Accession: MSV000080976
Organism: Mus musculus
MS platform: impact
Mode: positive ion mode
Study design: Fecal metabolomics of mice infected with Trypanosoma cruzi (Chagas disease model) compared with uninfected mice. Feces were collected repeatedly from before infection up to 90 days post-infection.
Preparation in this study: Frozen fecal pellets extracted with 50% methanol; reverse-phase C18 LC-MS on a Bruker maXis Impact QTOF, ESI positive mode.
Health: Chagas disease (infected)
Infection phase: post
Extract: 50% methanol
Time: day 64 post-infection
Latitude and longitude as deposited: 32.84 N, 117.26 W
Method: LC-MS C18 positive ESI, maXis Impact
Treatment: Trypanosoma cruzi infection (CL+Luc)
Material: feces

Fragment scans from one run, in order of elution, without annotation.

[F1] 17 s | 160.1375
abundant [above 50% of base peak]:
160.137
less abundant [15-50%]:
101.065
low abundance [below 15%]:
58.073, 60.087, 83.055, 84.050, 85.020, 88.045, 100.081, 103.030, 115.029, 133.038

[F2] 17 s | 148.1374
abundant [above 50% of base peak]:
84.050, 84.087, 148.137
low abundance [below 15%]:
85.034, 85.053, 85.090, 86.997, 87.050, 88.045, 96.995, 102.059, 105.008, 110.017, 119.022, 128.027, 146.121

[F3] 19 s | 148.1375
abundant [above 50% of base peak]:
84.050, 84.087
less abundant [15-50%]:
86.998, 148.137
low abundance [below 15%]:
60.088, 67.046, 68.988, 82.020, 85.034, 85.089, 87.051, 88.045, 96.993, 100.029, 102.063, 105.008, 110.014, 118.040, 123.019, 128.024, 146.033

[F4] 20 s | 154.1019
abundant [above 50% of base peak]:
95.066
less abundant [15-50%]:
88.996, 107.007
low abundance [below 15%]:
68.055, 69.990, 70.986, 82.055, 83.021, 84.017, 86.998, 87.999, 96.070, 96.993, 97.993, 98.991, 102.029, 105.008, 106.009, 110.040, 111.013, 112.011, 112.093, 129.025, 130.021, 135.034, 136.020, 147.036, 148.032

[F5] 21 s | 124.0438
abundant [above 50% of base peak]:
78.040, 80.056, 124.045
less abundant [15-50%]:
84.965, 96.050
low abundance [below 15%]:
79.046, 101.013, 119.024, 122.030

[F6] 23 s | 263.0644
abundant [above 50% of base peak]:
122.076
less abundant [15-50%]:
101.014, 119.024, 129.008, 131.023, 143.024, 144.052, 147.018, 155.024, 171.020, 173.034, 190.992, 218.987
low abundance [below 15%]:
81.051, 98.980, 113.014, 127.030, 133.039, 141.008, 145.039, 153.011, 161.034, 162.998, 167.023, 172.982, 177.028, 185.034, 200.977

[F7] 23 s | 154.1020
abundant [above 50% of base peak]:
95.065
less abundant [15-50%]:
110.040
low abundance [below 15%]:
68.055, 68.988, 70.986, 83.067, 86.999, 87.999, 88.995, 96.068, 98.990, 102.026, 102.096, 105.009, 106.009, 107.006, 110.016, 111.014, 112.009, 112.091, 125.015, 128.022, 129.025, 130.021, 135.037, 136.018, 147.036, 152.062

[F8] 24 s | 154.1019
abundant [above 50% of base peak]:
95.066
less abundant [15-50%]:
110.039, 136.019
low abundance [below 15%]:
68.056, 68.988, 69.991, 81.051, 82.045, 83.066, 86.997, 87.999, 88.997, 96.069, 98.991, 102.027, 102.095, 105.010, 106.012, 107.005, 111.044, 112.013, 112.092, 125.017, 128.051, 129.026, 130.023, 131.026, 135.034

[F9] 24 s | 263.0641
abundant [above 50% of base peak]:
122.076
less abundant [15-50%]:
98.981, 101.013, 129.008, 131.024, 143.023, 144.052, 147.018, 155.023, 161.033, 173.033, 229.043
low abundance [below 15%]:
113.013, 119.023, 127.029, 130.009, 145.040, 153.007, 154.973, 157.036, 167.024, 185.034, 189.028, 190.991, 193.025, 200.975, 211.033, 218.987

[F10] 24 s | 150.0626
abundant [above 50% of base peak]:
84.050
less abundant [15-50%]:
86.999, 96.994, 105.009, 110.014, 128.024
low abundance [below 15%]:
61.019, 66.028, 68.989, 82.019, 85.034, 85.053, 85.089, 87.999, 88.996, 100.030, 101.012, 101.030, 102.060, 106.072, 109.058, 110.040, 115.028, 123.019, 129.024, 133.051, 135.035, 148.138

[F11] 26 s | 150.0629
abundant [above 50% of base peak]:
84.050
less abundant [15-50%]:
86.998, 105.008, 110.014, 128.024
low abundance [below 15%]:
61.019, 66.024, 68.989, 81.015, 82.025, 82.048, 83.020, 85.034, 85.053, 88.001, 96.995, 100.026, 102.061, 110.039, 113.012, 115.028, 123.019, 131.024, 133.038, 135.036, 136.021

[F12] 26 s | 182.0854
abundant [above 50% of base peak]:
91.060, 119.053, 123.049, 136.080
less abundant [15-50%]:
95.054, 107.055, 113.014, 131.024, 149.034
low abundance [below 15%]:
77.045, 92.062, 97.974, 105.049, 118.068, 118.948, 120.058, 120.986, 121.068, 124.052, 135.096, 136.028, 147.048, 148.044, 153.016, 154.041, 156.981, 171.029, 174.988

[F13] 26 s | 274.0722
abundant [above 50% of base peak]:
137.050
less abundant [15-50%]:
155.026, 166.023, 173.033
low abundance [below 15%]:
84.050, 84.087, 84.966, 98.981, 110.979, 131.024, 136.066, 138.055, 140.005, 143.024, 147.001, 153.046, 155.090, 159.021, 161.036, 162.995, 165.001, 176.095, 177.028, 184.036, 190.993, 193.006, 195.040, 240.971

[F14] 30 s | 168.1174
abundant [above 50% of base peak]:
84.966, 95.065
less abundant [15-50%]:
134.064, 149.051
low abundance [below 15%]:
77.045, 83.067, 94.070, 96.061, 102.975, 103.058, 105.049, 112.091, 119.035, 122.067, 124.058, 124.080, 132.047, 135.039, 138.970, 147.974, 150.057, 152.076, 166.078

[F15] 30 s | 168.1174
abundant [above 50% of base peak]:
84.966, 95.066
less abundant [15-50%]:
112.093, 134.065, 149.051
low abundance [below 15%]:
83.066, 96.068, 102.976, 105.050, 122.064, 132.051, 150.058, 152.073, 156.978, 166.076

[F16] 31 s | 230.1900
abundant [above 50% of base peak]:
100.081
less abundant [15-50%]:
84.087, 98.996, 112.056, 114.096, 187.013, 205.025, 230.190
low abundance [below 15%]:
70.073, 84.051, 84.963, 86.998, 117.009, 131.022, 141.007, 143.020, 159.017, 169.003, 171.152, 173.033, 177.028, 185.042, 186.079, 188.017, 206.022, 207.022, 213.159, 228.144

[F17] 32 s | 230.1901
abundant [above 50% of base peak]:
100.081
less abundant [15-50%]:
114.096, 131.024, 230.193
low abundance [below 15%]:
70.071, 72.088, 84.050, 84.086, 98.984, 98.999, 110.078, 112.054, 112.117, 113.037, 117.010, 119.005, 141.009, 143.001, 150.119, 152.077, 173.035, 177.028, 185.038, 187.012, 189.012, 205.026, 213.163, 228.144

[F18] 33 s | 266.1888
abundant [above 50% of base peak]:
136.067, 137.051, 137.112, 221.168, 266.189
less abundant [15-50%]:
98.981, 122.076, 150.083, 152.061, 205.175, 222.171
low abundance [below 15%]:
84.085, 86.102, 95.066, 110.076, 110.978, 128.991, 135.035, 138.115, 144.051, 150.061, 153.045, 154.947, 159.004, 195.023, 200.128, 220.154, 234.958

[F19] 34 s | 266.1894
abundant [above 50% of base peak]:
136.066, 137.050, 137.112, 221.168
less abundant [15-50%]:
98.981, 122.077, 152.061, 266.190
low abundance [below 15%]:
84.087, 110.041, 110.076, 116.990, 123.081, 129.008, 135.034, 136.103, 138.116, 144.053, 149.113, 150.057, 150.082, 153.044, 159.000, 173.026, 175.021, 205.174, 216.995, 222.171

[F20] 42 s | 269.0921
abundant [above 50% of base peak]:
137.050
less abundant [15-50%]:
136.067
low abundance [below 15%]:
110.040, 110.075, 119.040, 120.049, 123.049, 135.035, 138.053, 150.060, 152.062, 153.046

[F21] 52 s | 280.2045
abundant [above 50% of base peak]:
151.128, 235.184, 280.205
less abundant [15-50%]:
219.190, 236.187
low abundance [below 15%]:
84.086, 98.981, 120.086, 121.069, 123.096, 134.101, 137.047, 147.049, 150.057, 150.080, 150.120, 152.133, 158.065, 160.084, 167.926, 169.939, 184.048, 201.112, 203.945, 204.950, 232.109, 236.953, 278.193

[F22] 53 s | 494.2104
abundant [above 50% of base peak]:
494.212
less abundant [15-50%]:
199.113, 231.083
low abundance [below 15%]:
84.086, 127.090, 129.145, 137.051, 142.055, 159.033, 169.102, 287.073, 287.210, 336.144, 353.172, 404.175, 422.187, 477.203, 491.250

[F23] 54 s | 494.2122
abundant [above 50% of base peak]:
494.211
less abundant [15-50%]:
199.111, 231.082
low abundance [below 15%]:
84.087, 129.143, 137.050, 155.086, 159.065, 168.070, 232.088, 270.188, 287.209, 296.112, 302.159, 336.130, 353.174, 377.168, 405.180, 422.191, 476.196, 477.179, 491.243

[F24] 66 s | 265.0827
abundant [above 50% of base peak]:
120.050
less abundant [15-50%]:
234.955, 244.940
low abundance [below 15%]:
84.965, 92.057, 110.980, 123.048, 138.974, 146.997, 152.062, 156.986, 165.007, 171.003, 172.036, 174.997, 175.039, 189.010, 198.936, 207.020, 216.946, 218.958, 221.167, 262.949

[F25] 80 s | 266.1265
abundant [above 50% of base peak]:
150.082
low abundance [below 15%]:
107.055, 120.053, 130.070, 151.083, 153.044, 159.094, 161.018, 206.037, 206.123, 218.947, 220.069, 234.954, 246.932, 260.047

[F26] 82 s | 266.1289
abundant [above 50% of base peak]:
150.082
less abundant [15-50%]:
107.054
low abundance [below 15%]:
84.968, 120.050, 151.082, 153.041, 160.084, 170.017, 206.122, 218.943, 221.170, 242.038, 260.045, 263.910

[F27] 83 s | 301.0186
abundant [above 50% of base peak]:
186.094
less abundant [15-50%]:
128.006, 185.087, 204.036, 221.062
low abundance [below 15%]:
84.088, 107.064, 108.073, 146.018, 156.039, 169.069, 174.019, 187.101, 194.910, 205.044, 206.031, 212.061, 212.921, 218.072, 219.044, 223.060, 230.077, 230.935, 248.946, 263.910, 276.078

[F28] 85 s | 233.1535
abundant [above 50% of base peak]:
198.934, 216.944
less abundant [15-50%]:
84.088, 84.965, 168.930, 185.086
low abundance [below 15%]:
186.935, 194.955

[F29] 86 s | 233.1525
abundant [above 50% of base peak]:
198.932, 216.945
less abundant [15-50%]:
84.965, 86.103, 156.980, 168.929, 185.088, 230.932
low abundance [below 15%]:
169.935, 176.943

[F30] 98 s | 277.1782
abundant [above 50% of base peak]:
234.955
less abundant [15-50%]:
100.082, 118.092, 136.080, 198.934, 216.944, 252.963
low abundance [below 15%]:
84.086, 91.060, 101.085, 102.974, 116.074, 119.056, 120.083, 134.948, 168.929, 169.938, 183.919, 186.942, 194.912, 200.933, 201.923, 203.938, 213.926, 231.932, 235.954, 236.956, 237.950

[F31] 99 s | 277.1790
abundant [above 50% of base peak]:
234.954
less abundant [15-50%]:
100.081, 118.091, 198.934, 216.946
low abundance [below 15%]:
84.087, 84.963, 91.063, 116.076, 119.052, 134.949, 136.080, 168.926, 169.936, 183.917, 186.939, 192.892, 199.929, 200.929, 201.934, 204.951, 212.925, 213.927, 217.941, 218.940, 235.956, 236.953, 252.964

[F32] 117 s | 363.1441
abundant [above 50% of base peak]:
304.095
less abundant [15-50%]:
260.104, 278.118
low abundance [below 15%]:
86.043, 86.103, 132.087, 141.071, 150.060, 219.081, 248.939, 261.109, 300.890, 305.098, 310.915, 319.200, 337.208

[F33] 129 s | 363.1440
abundant [above 50% of base peak]:
304.097
less abundant [15-50%]:
86.040, 260.106, 278.117
low abundance [below 15%]:
111.054, 113.076, 141.074, 144.088, 148.044, 150.060, 160.082, 167.112, 175.091, 176.075, 205.104, 219.080, 231.083, 232.114, 261.105, 276.105, 279.124, 305.097, 320.902, 337.208

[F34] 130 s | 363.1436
abundant [above 50% of base peak]:
304.095
less abundant [15-50%]:
86.041, 260.107, 278.118
low abundance [below 15%]:
111.062, 113.078, 121.107, 132.087, 140.073, 150.059, 167.112, 176.074, 205.102, 231.078, 232.108, 233.094, 261.108, 279.118, 300.893, 302.892, 305.098, 320.897, 337.209, 338.912

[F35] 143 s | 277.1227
abundant [above 50% of base peak]:
234.956
less abundant [15-50%]:
198.934, 216.944, 252.965
low abundance [below 15%]:
84.087, 93.075, 100.078, 110.075, 134.947, 136.080, 144.083, 156.088, 158.102, 161.080, 165.027, 168.084, 169.938, 170.968, 185.110, 186.095, 196.081, 199.934, 200.933, 217.943, 218.941, 235.954, 236.956, 254.967

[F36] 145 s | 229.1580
abundant [above 50% of base peak]:
86.103, 116.076
less abundant [15-50%]:
70.072, 72.088
low abundance [below 15%]:
84.087, 94.072, 95.056, 123.050, 129.108, 142.130, 156.981, 183.035, 185.075, 210.081

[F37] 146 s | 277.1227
abundant [above 50% of base peak]:
234.955
less abundant [15-50%]:
198.934, 216.946, 235.954, 252.965
low abundance [below 15%]:
84.087, 84.967, 107.053, 130.069, 144.083, 146.063, 147.018, 156.085, 165.030, 168.086, 183.038, 183.916, 184.078, 186.097, 191.008, 195.095, 201.043, 209.017, 213.928, 217.943, 227.027, 236.955, 245.039

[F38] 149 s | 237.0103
abundant [above 50% of base peak]:
234.955
less abundant [15-50%]:
147.016, 165.027, 198.934, 201.049, 216.944
low abundance [below 15%]:
84.964, 107.053, 130.071, 137.113, 148.998, 156.981, 167.004, 167.918, 168.000, 169.932, 175.126, 183.037, 183.914, 185.020, 185.932, 186.024, 200.928, 203.940, 209.016, 213.930, 235.153

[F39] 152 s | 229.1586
abundant [above 50% of base peak]:
86.102, 116.076
less abundant [15-50%]:
70.072, 210.077
low abundance [below 15%]:
72.087, 83.068, 84.086, 85.046, 107.054, 110.076, 123.048, 129.106, 138.969, 211.083

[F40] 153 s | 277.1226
abundant [above 50% of base peak]:
234.955
less abundant [15-50%]:
198.935, 216.946
low abundance [below 15%]:
84.085, 84.966, 110.075, 120.086, 144.085, 146.065, 147.019, 156.084, 158.101, 165.030, 168.087, 172.080, 183.039, 183.919, 184.080, 186.094, 188.077, 191.006, 213.926, 217.939, 227.024, 235.955, 236.948, 245.038, 252.965

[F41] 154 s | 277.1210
abundant [above 50% of base peak]:
234.955
less abundant [15-50%]:
198.934, 216.946, 235.956
low abundance [below 15%]:
84.966, 110.076, 117.074, 120.089, 129.111, 130.068, 144.086, 146.065, 156.086, 162.060, 168.083, 184.079, 185.113, 191.005, 199.933, 201.927, 202.090, 213.925, 227.026, 236.956, 252.971, 257.973, 275.111

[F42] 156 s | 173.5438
abundant [above 50% of base peak]:
116.053, 144.049, 162.059
less abundant [15-50%]:
122.025, 133.057, 134.063, 146.064, 161.052
low abundance [below 15%]:
89.047, 92.056, 104.055, 108.994, 115.047, 117.037, 117.060, 119.024, 128.026, 128.957, 132.007, 143.041, 145.052, 148.044, 163.060

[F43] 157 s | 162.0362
abundant [above 50% of base peak]:
116.054, 144.050
less abundant [15-50%]:
89.044, 134.065
low abundance [below 15%]:
77.045, 79.060, 90.045, 91.060, 92.056, 104.054, 105.050, 106.070, 107.054, 110.018, 117.043, 117.060, 119.023, 120.055, 126.040, 128.028, 133.058, 137.035, 143.042, 145.056, 146.065, 148.011, 148.042, 154.046

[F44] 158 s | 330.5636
abundant [above 50% of base peak]:
162.059
less abundant [15-50%]:
246.011, 264.021, 282.032
low abundance [below 15%]:
116.054, 134.064, 144.049, 148.044, 163.062, 174.027, 184.011, 190.054, 192.037, 200.007, 202.022, 208.064, 210.048, 218.016, 220.032, 228.058, 236.028, 238.042, 247.015, 254.037, 256.052, 265.024, 283.035, 300.040

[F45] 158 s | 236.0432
abundant [above 50% of base peak]:
162.059
less abundant [15-50%]:
144.049
low abundance [below 15%]:
116.054, 133.057, 134.065, 145.055, 146.062, 148.043, 161.052, 163.063, 164.073, 174.025, 184.011, 188.077, 190.027, 192.037, 200.004, 202.020, 205.996, 208.016, 208.064, 210.048, 215.978, 216.946, 218.014, 220.032, 228.056, 233.988

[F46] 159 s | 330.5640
abundant [above 50% of base peak]:
162.059
less abundant [15-50%]:
264.021, 282.032
low abundance [below 15%]:
116.054, 134.065, 144.049, 148.044, 163.063, 174.027, 184.012, 190.055, 192.037, 200.006, 202.021, 203.026, 208.065, 210.048, 218.017, 220.031, 228.058, 236.027, 238.042, 246.011, 254.038, 256.053, 265.026, 283.034, 300.041

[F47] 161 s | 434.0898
abundant [above 50% of base peak]:
162.059, 230.046
less abundant [15-50%]:
208.064, 264.022, 282.032
low abundance [below 15%]:
163.062, 190.054, 202.022, 209.068, 220.033, 231.049, 236.043, 238.042, 246.011, 247.015, 256.054, 265.024, 283.035, 300.043

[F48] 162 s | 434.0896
abundant [above 50% of base peak]:
162.059, 230.046
less abundant [15-50%]:
208.064, 264.021, 282.032
low abundance [below 15%]:
144.049, 163.063, 190.054, 191.057, 202.021, 209.068, 220.031, 231.050, 236.042, 238.042, 246.011, 247.016, 256.052, 265.024, 283.035, 300.042

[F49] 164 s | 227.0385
abundant [above 50% of base peak]:
162.059
less abundant [15-50%]:
144.049, 210.046, 220.033
low abundance [below 15%]:
116.054, 133.080, 134.065, 136.080, 137.075, 145.052, 146.067, 148.044, 163.063, 172.010, 174.026, 174.989, 179.085, 184.011, 184.971, 190.022, 192.038, 200.006, 202.022, 203.024, 207.080, 208.033, 218.016, 224.026

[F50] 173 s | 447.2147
abundant [above 50% of base peak]:
177.059
less abundant [15-50%]:
145.033, 178.075
low abundance [below 15%]:
86.101, 98.066, 117.037, 120.050, 128.075, 136.079, 146.038, 147.049, 148.055, 149.064, 157.045, 162.058, 163.042, 165.058, 175.043, 179.078, 295.100, 297.106, 311.095, 323.093, 327.090, 341.105, 359.118, 445.178, 447.212

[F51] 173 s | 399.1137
abundant [above 50% of base peak]:
110.076, 156.081
less abundant [15-50%]:
216.052, 244.046
low abundance [below 15%]:
84.086, 86.101, 95.067, 111.080, 123.121, 129.109, 132.106, 136.066, 146.067, 155.089, 157.085, 162.059, 165.058, 187.147, 202.038, 202.112, 214.042, 245.048, 251.138, 263.108, 276.111, 333.111, 354.206, 355.218
